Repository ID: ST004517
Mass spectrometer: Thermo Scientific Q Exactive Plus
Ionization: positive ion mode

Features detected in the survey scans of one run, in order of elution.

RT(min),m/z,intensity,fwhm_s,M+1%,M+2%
11.11,583.760,1.6e6,3,-,-
11.11,580.756,1.5e6,4,-,-
11.11,579.563,1.5e6,4,-,-
11.11,577.552,1.4e6,2,-,-
11.11,695.401,1.4e6,4,103,-
11.11,587.165,1.4e6,4,-,-
11.11,576.949,1.3e6,3,43,-
11.11,579.162,1.3e6,5,-,-
11.11,577.351,1.3e6,5,-,-
11.11,562.336,1.2e6,3,-,-
11.11,575.957,1.2e6,3,-,-
11.11,738.213,1.2e6,4,-,-
11.11,431.276,1.2e6,4,-,-
11.11,562.537,1.2e6,3,-,-
11.11,577.752,1.2e6,3,-,-
11.11,572.552,1.1e6,3,-,-
11.11,241.195,1.0e6,4,-,-
11.11,584.362,9.8e5,2,-,-
11.11,90.951,9.7e5,3,-,-
11.11,575.756,9.6e5,4,-,-
11.11,91.054,9.3e5,4,-,-
11.11,244.191,9.2e5,4,-,-
11.11,579.764,8.6e5,4,-,-
11.11,871.500,8.5e5,4,51,-
11.11,105.070,8.4e5,4,-,-
11.11,719.695,8.1e5,2,-,-
11.11,658.363,8.1e5,6,84,-
11.11,463.936,8.1e5,3,-,-
11.11,568.856,7.6e5,4,-,-
11.11,562.135,7.3e5,3,-,-
11.11,565.742,7.2e5,3,-,-
11.11,458.261,7.0e5,4,114,-
11.11,581.157,6.9e5,5,-,-
11.11,719.443,6.8e5,2,-,-
11.11,565.540,6.5e5,5,-,-
11.11,119.085,6.4e5,4,-,-
11.11,730.701,6.2e5,3,-,-
11.11,607.312,6.2e5,4,-,-
11.11,466.197,5.7e5,3,-,-
11.11,452.585,5.7e5,3,-,-
11.11,678.374,5.3e5,3,-,-
11.11,553.844,4.8e5,3,-,-
11.12,468.332,4.0e6,4,23,-
11.12,528.313,3.9e6,4,95,-
11.12,602.781,3.2e6,3,-,-
11.12,589.361,2.9e6,3,-,-
11.12,603.384,2.7e6,3,-,-
11.12,585.955,2.4e6,3,16,-
11.12,783.453,2.4e6,3,90,-
11.12,599.577,2.3e6,3,-,-
11.12,592.766,2.3e6,3,19,56
11.12,371.258,2.2e6,5,24,53
11.12,599.778,2.2e6,3,-,-
11.12,592.967,2.1e6,3,-,-
11.12,589.160,1.8e6,3,40,-
11.12,588.168,1.8e6,5,-,-
11.12,596.372,1.7e6,3,49,-
11.12,599.376,1.7e6,3,-,-
11.12,522.637,1.7e6,4,95,-
11.12,589.561,1.7e6,3,-,-
11.12,596.171,1.7e6,3,-,-
11.12,389.268,1.6e6,6,-,-
11.12,516.962,1.6e6,3,85,-
11.12,815.566,1.4e6,3,65,-
11.12,599.978,1.4e6,4,-,-
11.12,584.964,1.2e6,3,-,-
11.12,511.286,1.1e6,3,80,-
11.12,588.369,1.1e6,5,-,-
11.12,595.971,1.1e6,3,-,-
11.12,569.107,1.1e6,4,-,-
11.12,593.368,1.1e6,2,-,-
11.12,586.758,1.1e6,6,-,-
11.12,584.763,1.0e6,3,-,-
11.12,749.219,1.0e6,3,-,-
11.12,592.566,9.8e5,3,-,-
11.12,589.762,9.8e5,3,-,-
11.12,586.358,9.3e5,5,-,-
11.12,680.377,9.2e5,6,50,-
11.12,504.240,8.6e5,4,-,-
11.12,774.940,8.1e5,3,-,-
11.12,746.416,8.0e5,6,89,-
11.12,353.247,7.3e5,4,-,-
11.12,596.573,7.3e5,3,-,-
11.12,584.562,6.6e5,3,-,-
11.12,464.218,6.5e5,3,-,-
11.12,571.343,6.1e5,5,-,-
11.12,595.363,5.4e5,6,-,-
11.12,564.548,5.3e5,4,-,-
11.12,452.337,5.1e5,5,-,-
11.13,611.988,2.9e6,4,-,-
11.13,611.587,2.4e6,4,-,-
11.13,612.189,1.9e6,3,-,-
11.13,598.166,1.7e6,3,-,-
11.13,596.772,1.7e6,4,-,-
11.13,604.977,1.5e6,3,-,-
11.13,608.382,1.5e6,4,-,-
11.13,601.571,1.4e6,3,26,72
11.13,232.227,1.4e6,3,-,-
11.13,608.582,1.4e6,3,-,-
11.13,594.961,1.3e6,2,-,-
11.13,588.570,1.1e6,4,-,-
11.13,597.965,1.0e6,3,-,-
11.13,594.559,9.9e5,3,-,-
11.13,608.181,9.7e5,3,-,-
11.13,580.113,9.7e5,4,-,-
11.13,605.378,9.6e5,3,-,-
11.13,601.371,9.0e5,2,-,-
11.13,598.567,8.8e5,3,-,-
11.13,574.547,8.8e5,3,-,-
11.13,594.312,8.1e5,4,-,-
11.13,595.163,7.8e5,5,-,-
11.13,579.946,7.4e5,3,-,-
11.13,580.147,7.3e5,3,-,-
11.13,601.972,6.3e5,4,-,-
11.13,573.353,5.8e5,4,-,-
11.13,586.557,5.6e5,6,-,-
11.13,574.747,5.5e5,3,-,-
11.15,611.787,4.0e6,4,-,-
11.15,484.287,1.9e6,4,69,-
11.15,290.269,1.8e6,4,-,-
11.15,596.973,1.7e6,4,-,-
11.15,597.174,1.6e6,3,-,-
11.15,605.577,1.0e6,4,-,-
11.15,601.772,9.3e5,2,-,-
11.15,617.589,9.0e5,3,-,-
11.15,520.166,7.2e5,2,-,-
11.15,608.783,7.0e5,4,-,-
11.15,478.612,6.9e5,6,73,-
11.15,579.863,5.8e5,4,-,-
11.15,583.353,5.5e5,4,-,-
11.15,467.261,5.2e5,4,63,-
11.15,603.968,5.2e5,4,-,-
11.16,542.988,4.2e6,4,75,-
11.16,620.592,3.0e6,3,-,-
11.16,620.793,2.8e6,3,-,-
11.16,620.392,1.8e6,3,-,-
11.16,620.994,1.6e6,3,-,-
11.16,605.778,1.5e6,4,-,-
11.16,531.637,1.3e6,4,76,-
11.16,537.313,1.3e6,4,79,-
11.16,603.767,1.2e6,3,62,-
11.16,525.962,1.2e6,4,81,-
11.16,613.782,1.1e6,3,-,-
11.16,605.979,1.0e6,4,-,-
11.16,607.172,1.0e6,3,-,-
11.16,617.388,1.0e6,4,-,-
11.16,617.188,1.0e6,4,-,-
11.16,606.971,1.0e6,3,-,-
11.16,606.770,9.5e5,3,-,-
11.16,805.466,8.8e5,4,86,-
11.16,613.581,8.2e5,4,-,-
11.16,610.577,8.2e5,4,-,-
11.16,472.936,8.0e5,3,55,-
11.16,613.983,7.4e5,3,-,-
11.16,602.375,6.4e5,6,-,-
11.16,616.986,5.5e5,3,-,-
11.16,610.175,5.2e5,5,-,-
11.16,606.180,4.6e5,4,-,-
11.17,629.398,2.2e6,3,-,-
11.17,629.598,1.9e6,3,-,-
11.17,629.197,1.5e6,3,-,-
11.17,629.799,1.0e6,3,-,-
11.17,615.776,9.5e5,3,-,-
11.17,619.182,9.5e5,2,29,-
11.17,626.193,8.8e5,3,-,-
11.17,527.504,8.8e5,3,-,-
11.17,615.977,8.6e5,3,-,-
11.17,625.992,8.4e5,3,-,-
11.17,622.587,6.9e5,3,-,-
11.17,898.570,6.9e5,4,45,-
11.17,612.773,6.7e5,3,-,-
11.17,619.382,6.1e5,2,-,-
11.17,625.792,6.1e5,5,-,-
11.17,626.393,6.0e5,5,-,-
11.17,615.575,5.8e5,4,-,-
11.17,618.981,5.6e5,2,55,-
11.17,591.120,5.3e5,3,-,-
11.17,265.144,5.2e5,4,-,-
11.17,611.178,5.1e5,4,-,-
11.17,622.387,4.7e5,3,-,-
11.19,557.664,3.6e6,4,89,-
11.19,498.962,1.9e6,4,73,-
11.19,534.841,1.6e6,2,-,-
11.19,638.203,1.6e6,4,-,-
11.19,638.403,1.5e6,3,-,-
11.19,546.312,1.2e6,4,72,-
11.19,551.988,1.2e6,4,94,-
11.19,614.784,1.0e6,4,-,-
11.19,614.583,9.8e5,4,-,-
11.19,540.637,9.0e5,4,87,-
11.19,638.605,8.9e5,3,-,-
11.19,614.383,8.8e5,4,-,-
11.19,624.581,8.4e5,3,-,-
11.19,493.287,8.0e5,4,64,-
11.19,487.612,7.3e5,4,83,-
11.19,627.986,6.5e5,3,-,-
11.19,614.985,6.4e5,4,-,-
11.19,634.798,6.2e5,4,-,-
11.19,624.782,6.0e5,3,-,-
11.19,827.479,5.7e5,4,80,-
